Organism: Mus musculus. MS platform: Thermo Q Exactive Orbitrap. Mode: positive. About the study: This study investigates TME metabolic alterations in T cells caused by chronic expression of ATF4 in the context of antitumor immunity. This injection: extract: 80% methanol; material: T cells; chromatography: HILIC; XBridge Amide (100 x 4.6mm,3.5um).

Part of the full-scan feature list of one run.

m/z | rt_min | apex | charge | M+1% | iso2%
794.5672 | 3.78 | 2.7e5 | 1 | 63 | -
78.5020 | 3.78 | 2.6e5 | - | - | -
156.1383 | 3.78 | 2.5e5 | - | - | -
728.5563 | 3.78 | 2.5e5 | 1 | 62 | -
764.5204 | 3.78 | 2.5e5 | - | - | -
700.5264 | 3.78 | 1.9e5 | - | - | -
78.2793 | 3.78 | 1.7e5 | - | - | -
242.1497 | 3.78 | 1.5e5 | - | - | -
87.6215 | 3.78 | 1.5e5 | - | - | -
797.5867 | 3.78 | 1.4e5 | - | - | -
728.5204 | 3.78 | 1.3e5 | - | - | -
78.6136 | 3.78 | 1.1e5 | - | - | -
170.1176 | 3.78 | 7.4e4 | - | - | -
776.5793 | 3.81 | 6.2e5 | - | - | -
690.5054 | 3.81 | 5.8e5 | 1 | 23 | -
716.5212 | 3.81 | 5.2e5 | - | - | -
692.5214 | 3.81 | 4.3e5 | 1 | 31 | -
676.4896 | 3.81 | 3.4e5 | - | - | -
674.5104 | 3.81 | 2.9e5 | - | - | -
730.5723 | 3.81 | 2.9e5 | - | - | -
742.5360 | 3.81 | 2.8e5 | - | - | -
702.5053 | 3.81 | 2.0e5 | - | - | -
780.5865 | 3.81 | 1.8e5 | - | - | -
802.6293 | 3.81 | 1.3e5 | - | - | -
842.6601 | 3.81 | 1.3e5 | - | - | -
802.6661 | 3.81 | 1.1e5 | - | - | -
494.3245 | 3.83 | 7.1e5 | - | - | -
332.3310 | 3.83 | 7.0e5 | - | - | -
316.1754 | 3.83 | 6.9e5 | - | - | -
362.7587 | 3.83 | 6.7e5 | - | - | -
372.3471 | 3.83 | 6.3e5 | - | - | -
476.4071 | 3.83 | 6.2e5 | - | - | -
520.3329 | 3.83 | 6.2e5 | - | - | -
272.2585 | 3.83 | 5.8e5 | - | - | -
328.3207 | 3.83 | 5.5e5 | - | - | -
258.2791 | 3.83 | 5.3e5 | - | - | -
299.1488 | 3.83 | 5.3e5 | - | - | -
880.5887 | 3.83 | 4.8e5 | 1 | 47 | -
371.3266 | 3.83 | 4.8e5 | - | - | -
304.2999 | 3.83 | 4.7e5 | - | - | -
565.4550 | 3.83 | 4.6e5 | - | - | -
360.3623 | 3.83 | 4.4e5 | - | - | -
300.2896 | 3.83 | 4.4e5 | - | - | -
330.3364 | 3.83 | 4.3e5 | - | - | -
368.4248 | 3.83 | 4.2e5 | - | - | -
762.5275 | 3.83 | 4.2e5 | - | - | -
837.5299 | 3.83 | 4.1e5 | - | - | -
701.5573 | 3.83 | 4.1e5 | - | - | -
661.5117 | 3.83 | 3.6e5 | - | - | -
508.3762 | 3.83 | 3.5e5 | - | - | -
813.6813 | 3.83 | 3.4e5 | - | - | -
663.5276 | 3.83 | 3.3e5 | - | - | -
517.3308 | 3.83 | 3.3e5 | - | - | -
836.5411 | 3.83 | 3.2e5 | - | - | -
554.2874 | 3.83 | 3.0e5 | - | - | -
750.5639 | 3.83 | 2.9e5 | - | - | -
242.2843 | 3.83 | 2.8e5 | - | - | -
788.5418 | 3.83 | 2.3e5 | - | - | -
480.2718 | 3.83 | 2.1e5 | - | - | -
585.2885 | 3.83 | 2.1e5 | - | - | -
647.5319 | 3.83 | 2.0e5 | - | - | -
840.5717 | 3.83 | 1.9e5 | 1 | 49 | -
555.3645 | 3.83 | 1.8e5 | - | - | -
593.4499 | 3.83 | 1.7e5 | - | - | -
812.5425 | 3.83 | 1.6e5 | - | - | -
876.5572 | 3.83 | 1.6e5 | - | - | -
344.2276 | 3.86 | 6.7e5 | - | - | -
508.3035 | 3.86 | 4.7e5 | - | - | -
790.5593 | 3.86 | 4.7e5 | 1 | 53 | -
502.2932 | 3.86 | 4.2e5 | - | - | -
482.3245 | 3.86 | 2.9e5 | - | - | -
304.1673 | 3.86 | 2.4e5 | - | - | -
344.3155 | 3.86 | 1.9e5 | - | - | -
337.1047 | 3.86 | 1.6e5 | - | - | -
311.0655 | 3.86 | 7.3e4 | - | - | -
618.3602 | 3.89 | 2.5e5 | - | - | -
230.1751 | 3.89 | 1.7e5 | - | - | -
616.3446 | 3.89 | 1.5e5 | - | - | -
233.1173 | 3.89 | 1.5e5 | - | - | -
389.2795 | 3.89 | 1.2e5 | - | - | -
410.1868 | 3.89 | 8.8e4 | - | - | -
256.1753 | 3.92 | 3.6e5 | - | - | -
239.1488 | 3.92 | 1.9e5 | - | - | -
166.0831 | 3.92 | 1.1e5 | - | - | -
731.5758 | 3.92 | 1.0e5 | - | - | -
188.1281 | 3.94 | 1.3e5 | - | - | -
241.0494 | 3.94 | 9.5e4 | - | - | -
680.4789 | 3.94 | 8.5e4 | - | - | -
648.6276 | 3.94 | 8.0e4 | - | - | -
745.4959 | 3.94 | 7.6e4 | - | - | -
131.0896 | 3.94 | 6.6e4 | - | - | -
212.1645 | 3.94 | 5.9e4 | - | - | -
195.1226 | 3.97 | 3.5e5 | - | - | -
207.1127 | 3.97 | 3.0e5 | - | - | -
117.1023 | 3.97 | 1.1e5 | - | - | -
118.0818 | 3.97 | 1.1e5 | - | - | -
87.6230 | 3.97 | 7.9e4 | - | - | -
800.6494 | 3.97 | 6.5e4 | - | - | -
779.5740 | 3.97 | 5.4e4 | - | - | -
376.2586 | 4.00 | 2.7e5 | - | - | -
770.5079 | 4.00 | 2.6e5 | - | - | -
812.6967 | 4.00 | 1.6e5 | - | - | -
650.6437 | 4.00 | 1.5e5 | 1 | 48 | -
700.5699 | 4.00 | 9.3e4 | - | - | -
755.5372 | 4.00 | 9.3e4 | - | - | -
73.0841 | 4.00 | 7.7e4 | - | - | -
80.9930 | 4.00 | 6.4e4 | - | - | -
781.5915 | 4.00 | 4.5e4 | - | - | -
84.7306 | 4.00 | 4.0e4 | - | - | -
744.4942 | 4.03 | 1.4e5 | - | - | -
749.5279 | 4.03 | 7.6e4 | - | - | -
793.5556 | 4.03 | 7.0e4 | - | - | -
843.6625 | 4.03 | 4.8e4 | - | - | -
810.6792 | 4.03 | 3.9e4 | - | - | -
136.9401 | 4.05 | 6.9e5 | - | - | -
132.1071 | 4.05 | 5.0e5 | - | - | -
277.1045 | 4.05 | 3.8e5 | - | - | -
321.1306 | 4.05 | 3.3e5 | - | - | -
825.5578 | 4.05 | 7.6e4 | - | - | -
445.2331 | 4.05 | 7.4e4 | - | - | -
366.1602 | 4.05 | 6.6e4 | - | - | -
87.5105 | 4.05 | 5.7e4 | - | - | -
797.5270 | 4.05 | 5.6e4 | - | - | -
795.6057 | 4.05 | 5.1e4 | - | - | -
795.5698 | 4.05 | 4.9e4 | - | - | -
298.0964 | 4.08 | 5.2e5 | - | - | -
89.1073 | 4.08 | 4.3e5 | - | - | -
261.1307 | 4.08 | 1.3e5 | - | - | -
760.6547 | 4.08 | 9.7e4 | - | - | -
305.1570 | 4.08 | 9.4e4 | - | - | -
195.1129 | 4.08 | 9.1e4 | - | - | -
81.6177 | 4.08 | 8.1e4 | - | - | -
839.6317 | 4.08 | 7.7e4 | - | - | -
776.5541 | 4.08 | 6.4e4 | - | - | -
835.6024 | 4.08 | 6.3e4 | - | - | -
675.5135 | 4.08 | 5.0e4 | - | - | -
132.0659 | 4.11 | 1.5e5 | - | - | -
826.5706 | 4.11 | 1.4e5 | 1 | 51 | -
118.0822 | 4.11 | 1.3e5 | - | - | -
132.0850 | 4.11 | 1.1e5 | - | - | -
818.6368 | 4.11 | 7.3e4 | - | - | -
99.0553 | 4.11 | 5.9e4 | - | - | -
114.0914 | 4.11 | 5.4e4 | - | - | -
871.6944 | 4.11 | 5.1e4 | - | - | -
225.0721 | 4.11 | 4.7e4 | - | - | -
798.5389 | 4.14 | 5.4e5 | 1 | 46 | 18
414.2147 | 4.14 | 5.0e5 | - | - | -
133.0991 | 4.14 | 3.1e5 | - | - | -
434.3123 | 4.14 | 3.1e5 | - | - | -
233.0784 | 4.14 | 2.5e5 | - | - | -
748.5254 | 4.14 | 1.4e5 | - | - | -
772.5240 | 4.14 | 1.2e5 | 1 | 39 | -
82.9552 | 4.14 | 1.0e5 | - | - | -
206.0775 | 4.14 | 1.0e5 | - | - | -
789.5439 | 4.14 | 7.3e4 | - | - | -
123.9409 | 4.14 | 7.1e4 | - | - | -
279.0933 | 4.14 | 6.1e4 | - | - | -
787.6629 | 4.14 | 5.5e4 | - | - | -
222.0548 | 4.16 | 1.4e5 | - | - | -
125.0902 | 4.16 | 7.4e4 | - | - | -
145.0972 | 4.16 | 6.8e4 | - | - | -
144.0804 | 4.16 | 6.5e4 | - | - | -
839.5602 | 4.16 | 4.8e4 | - | - | -
133.0999 | 4.19 | 2.1e5 | - | - | -
251.0484 | 4.19 | 4.2e4 | - | - | -
233.1494 | 4.19 | 4.1e4 | - | - | -
132.1071 | 4.22 | 5.2e5 | - | - | -
212.1491 | 4.22 | 2.2e5 | - | - | -
216.1593 | 4.25 | 1.1e5 | - | - | -
784.5584 | 4.25 | 8.6e4 | - | - | -
299.1002 | 4.25 | 6.5e4 | - | - | -
811.6667 | 4.25 | 4.2e4 | - | - | -
257.1789 | 4.25 | 3.6e4 | - | - | -
132.0975 | 4.28 | 6.4e5 | - | - | -
166.0789 | 4.28 | 5.8e4 | - | - | -
83.0575 | 4.28 | 5.6e4 | - | - | -
198.1488 | 4.28 | 4.7e4 | - | - | -
233.1281 | 4.28 | 3.6e4 | - | - | -
395.4100 | 4.28 | 3.6e4 | - | - | -
246.1330 | 4.28 | 3.0e4 | - | - | -
151.0963 | 4.30 | 1.4e5 | - | - | -
163.0267 | 4.30 | 3.0e4 | - | - | -
139.9146 | 4.33 | 8.7e4 | - | - | -
206.1386 | 4.36 | 1.1e5 | - | - | -
126.0742 | 4.36 | 4.3e4 | - | - | -
274.2123 | 4.36 | 4.2e4 | - | - | -
196.1260 | 4.36 | 3.9e4 | - | - | -
202.1436 | 4.36 | 3.1e4 | - | - | -
130.0975 | 4.36 | 3.1e4 | - | - | -
192.1593 | 4.39 | 2.0e5 | - | - | -
132.1194 | 4.39 | 1.2e5 | - | - | -
168.1229 | 4.39 | 1.2e5 | - | - | -
143.0814 | 4.39 | 8.8e4 | - | - | -
218.1209 | 4.39 | 3.5e4 | - | - | -
61.0286 | 4.39 | 3.4e4 | - | - | -
302.2434 | 4.39 | 3.2e4 | - | - | -
217.1045 | 4.42 | 1.4e5 | - | - | -
872.7058 | 4.42 | 4.3e4 | - | - | -
79.0212 | 4.42 | 3.5e4 | - | - | -
110.0601 | 4.42 | 3.4e4 | - | - | -
